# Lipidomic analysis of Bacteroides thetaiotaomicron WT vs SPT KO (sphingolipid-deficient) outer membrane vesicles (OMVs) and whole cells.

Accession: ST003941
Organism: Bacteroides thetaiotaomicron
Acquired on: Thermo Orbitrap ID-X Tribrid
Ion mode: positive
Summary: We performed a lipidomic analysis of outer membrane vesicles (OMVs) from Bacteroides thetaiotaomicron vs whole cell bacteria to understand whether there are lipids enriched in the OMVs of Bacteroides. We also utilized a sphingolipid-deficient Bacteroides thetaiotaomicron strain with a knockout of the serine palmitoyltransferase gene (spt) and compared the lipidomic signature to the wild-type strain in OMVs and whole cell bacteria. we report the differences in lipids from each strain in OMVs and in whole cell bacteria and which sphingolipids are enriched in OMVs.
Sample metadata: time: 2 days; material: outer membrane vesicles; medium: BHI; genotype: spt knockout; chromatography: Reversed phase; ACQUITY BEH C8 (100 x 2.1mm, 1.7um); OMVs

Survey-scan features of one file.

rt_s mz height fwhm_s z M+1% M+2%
397 382.679 7.5e4 2 2 35 -
397 330.699 5.8e4 4 2 48 -
397 720.413 5.1e4 2 - - -
397 419.299 4.8e4 5 - - -
398 772.615 1.5e5 3 1 43 -
398 371.101 5.5e4 3 - - -
399 728.589 1.2e5 3 1 42 -
399 833.543 5.6e4 2 1 48 -
399 441.280 1.2e5 16 - - -
399 684.562 1.1e5 3 1 47 -
399 419.299 8.1e4 12 - - -
400 444.307 7.7e4 15 - - -
401 628.195 1.3e5 3 1 62 40
401 640.536 8.8e4 3 1 48 -
401 414.431 1.4e5 3 1 30 -
401 692.486 6.7e4 13 - - -
401 606.469 1.6e5 8 1 35 -
401 436.413 1.0e5 3 1 32 -
401 441.315 1.0e5 9 - - -
401 441.283 9.7e4 4 1 36 -
401 419.332 8.5e4 6 - - -
401 596.510 7.3e4 3 1 35 -
401 552.843 5.4e4 35 - - -
403 477.369 2.8e5 14 1 29 -
403 606.970 1.2e5 8 2 48 -
403 671.521 1.1e5 3 1 63 -
403 552.484 6.7e4 3 1 29 -
403 467.410 6.5e4 6 1 44 -
403 875.580 9.6e4 7 1 53 -
403 781.584 6.9e4 8 2 89 -
403 571.256 5.1e4 7 - - -
403 503.268 6.3e4 10 1 35 -
403 475.270 5.7e4 18 - - -
403 450.358 5.5e4 11 - - -
404 508.457 5.5e4 3 - - -
404 1061.601 1.0e5 3 1 83 44
405 621.311 3.0e5 3 1 39 8
405 638.337 2.1e5 3 1 45 -
405 643.293 2.0e5 3 1 38 10
405 507.345 7.4e4 3 1 34 -
406 654.417 8.9e4 3 1 40 -
406 488.900 7.3e4 66 - - -
407 560.504 6.8e4 3 1 41 -
407 544.853 4.9e4 67 - - -
409 441.316 7.2e4 8 - - -
409 474.347 4.9e4 3 - - -
409 489.313 2.2e5 3 1 30 -
409 518.854 5.6e4 64 - - -
413 694.502 1.6e5 6 1 47 -
415 635.489 1.7e5 6 2 57 -
415 887.638 8.3e4 8 1 62 28
415 471.287 1.2e5 11 - - -
416 685.536 1.1e5 3 1 41 -
417 758.482 3.1e5 4 1 42 9
417 576.324 5.4e4 12 1 45 -
417 779.402 1.5e5 3 1 38 -
417 763.437 1.2e5 4 1 44 -
417 847.390 5.5e4 3 1 49 -
418 616.479 6.1e4 6 1 39 -
420 666.434 6.7e4 4 1 32 -
421 454.851 9.7e4 81 - - -
422 838.498 1.6e5 3 1 55 15
422 833.543 1.1e5 3 1 58 -
423 577.444 9.4e4 3 1 43 -
424 838.477 1.9e5 3 1 58 18
424 453.442 2.7e5 3 1 28 -
424 475.423 6.9e4 3 - - -
424 1240.811 6.1e4 3 1 102 -
425 665.012 8.5e4 8 - - -
425 521.258 7.8e4 15 - - -
426 406.896 1.3e5 81 - - -
426 664.510 1.3e5 6 1 26 -
427 780.648 6.2e4 2 1 54 -
428 922.613 7.2e4 15 - - -
428 495.335 5.3e4 14 - - -
429 477.325 5.2e4 14 1 28 -
429 519.276 5.1e4 15 - - -
430 453.442 1.6e5 3 - - -
430 708.518 7.4e4 3 1 50 -
430 630.411 1.5e5 6 1 28 -
431 921.610 1.1e5 15 - - -
431 467.410 8.6e4 6 - - -
431 714.363 7.4e4 6 1 38 -
431 692.381 6.3e4 6 1 39 -
431 652.393 6.2e4 5 1 29 -
431 646.376 6.1e4 6 1 35 -
431 579.460 5.6e4 3 1 32 -
431 505.329 6.3e4 3 - - -
431 509.351 5.6e4 15 1 41 -
432 463.309 9.0e4 14 - - -
432 887.638 7.0e4 10 - - -
432 498.346 2.4e5 15 1 30 -
432 312.910 5.0e4 71 - - -
433 907.643 6.4e4 3 1 84 -
433 711.495 5.3e4 2 1 38 -
433 505.307 5.3e4 4 - - -
433 653.442 7.7e4 3 1 44 -
434 439.355 2.7e5 3 1 33 -
434 937.391 5.9e4 4 1 42 -
434 929.393 5.8e4 3 1 46 -
434 861.405 1.7e5 4 1 38 15
434 799.435 1.2e5 4 1 49 13
434 923.376 8.2e4 4 1 44 -
434 875.421 7.4e4 3 1 57 -
434 367.336 6.9e4 3 1 33 -
434 535.433 5.1e4 4 - - -
435 842.580 1.4e5 3 1 50 16
435 1224.816 1.5e5 3 1 74 45
436 599.463 1.4e5 3 1 51 -
436 540.426 1.2e5 3 1 31 -
437 693.531 8.6e4 7 2 68 -
438 680.450 1.5e5 4 1 36 -
438 451.357 9.3e4 3 1 34 -
439 491.350 1.6e5 3 1 31 -
440 682.448 3.0e5 3 1 39 7
440 332.892 1.7e5 123 - - -
440 427.378 8.9e4 3 1 23 -
440 298.894 5.3e4 30 - - -
440 449.360 9.8e4 3 1 31 -
441 478.839 6.5e4 64 - - -
443 467.292 2.4e5 3 1 37 7
443 445.310 1.5e5 2 1 30 -
443 334.865 4.9e4 40 - - -
445 804.365 1.1e5 4 1 49 -
445 551.329 7.3e4 3 - - -
445 846.353 5.9e4 4 1 50 -
446 666.408 3.2e5 4 1 38 7
446 790.349 1.7e5 4 1 35 -
446 796.366 1.5e5 4 1 40 -
446 832.338 8.9e4 4 1 37 -
446 1243.881 8.9e4 2 1 64 -
446 810.382 8.7e4 3 1 33 -
446 641.418 8.2e4 3 2 85 -
446 858.337 6.2e4 3 1 37 -
446 681.386 5.0e4 3 2 87 -
446 864.354 4.9e4 3 1 52 -
446 706.397 3.3e5 4 1 40 13
446 720.413 1.5e5 4 1 49 -
446 742.395 1.5e5 4 1 48 -
446 734.396 7.7e4 4 - - -
446 872.353 6.5e4 4 1 57 -
446 745.369 6.3e4 4 1 46 -
446 723.387 6.1e4 4 1 30 -
446 894.308 6.1e4 4 1 41 -
446 652.409 5.1e4 3 2 78 -
446 764.350 8.4e4 3 1 38 -
446 722.552 6.2e4 7 - - -
447 702.214 2.0e5 3 1 48 37
448 493.386 1.6e5 4 1 33 -
448 593.475 7.4e4 6 1 28 -
448 634.445 7.2e4 4 - - -
449 723.054 5.4e4 5 - - -
449 635.461 9.1e4 6 - - -
449 483.345 6.5e4 11 - - -
450 630.505 5.8e4 6 1 33 -
450 595.468 5.4e4 6 - - -
450 569.454 5.0e4 4 - - -
450 552.197 6.3e4 3 1 42 -
450 461.363 4.9e4 10 - - -
450 937.392 1.1e5 5 1 48 21
450 943.408 7.1e4 5 1 46 -
450 979.379 5.5e4 4 1 41 -
450 957.424 5.1e4 4 1 43 -
451 892.411 5.1e4 5 1 37 -
451 875.421 2.5e5 5 1 41 12
451 813.451 1.7e5 5 1 50 15
451 505.290 1.1e5 3 1 23 -
451 889.437 1.0e5 4 1 46 -
451 951.407 7.5e4 5 1 56 -
451 549.449 5.8e4 5 1 45 -
452 651.426 6.7e4 6 1 44 -
452 615.485 6.5e4 6 - - -
452 636.464 5.3e4 3 - - -
455 694.466 1.8e5 6 1 45 -
455 579.546 1.3e5 4 1 40 -
455 581.562 7.3e4 5 1 47 -
455 516.426 5.9e4 2 1 40 -
455 521.381 4.8e4 3 1 33 -
456 569.385 1.6e5 3 1 44 -
456 564.429 8.2e4 3 1 29 -
456 648.460 1.2e5 12 1 42 -
458 503.455 2.4e5 3 1 31 -
460 526.447 2.1e5 3 1 31 -
462 878.369 6.6e4 5 1 42 -
462 769.424 5.1e4 6 - - -
462 734.429 2.9e5 4 1 46 10
462 810.382 2.3e5 4 1 42 12
462 695.401 2.0e5 3 2 73 -
462 818.381 1.7e5 4 1 47 -
462 748.412 1.4e5 3 - - -
462 1337.858 1.3e5 2 1 60 -
462 860.369 7.1e4 4 1 45 -
462 984.151 6.9e4 2 2 108 -
462 509.351 5.6e4 6 - - -
462 742.897 5.4e4 2 - - -
463 655.434 3.2e5 2 2 84 -
463 804.365 2.8e5 3 1 39 -
463 756.410 2.5e5 4 1 38 -
463 666.425 1.6e5 2 2 95 -
463 1293.894 1.6e5 2 1 73 29
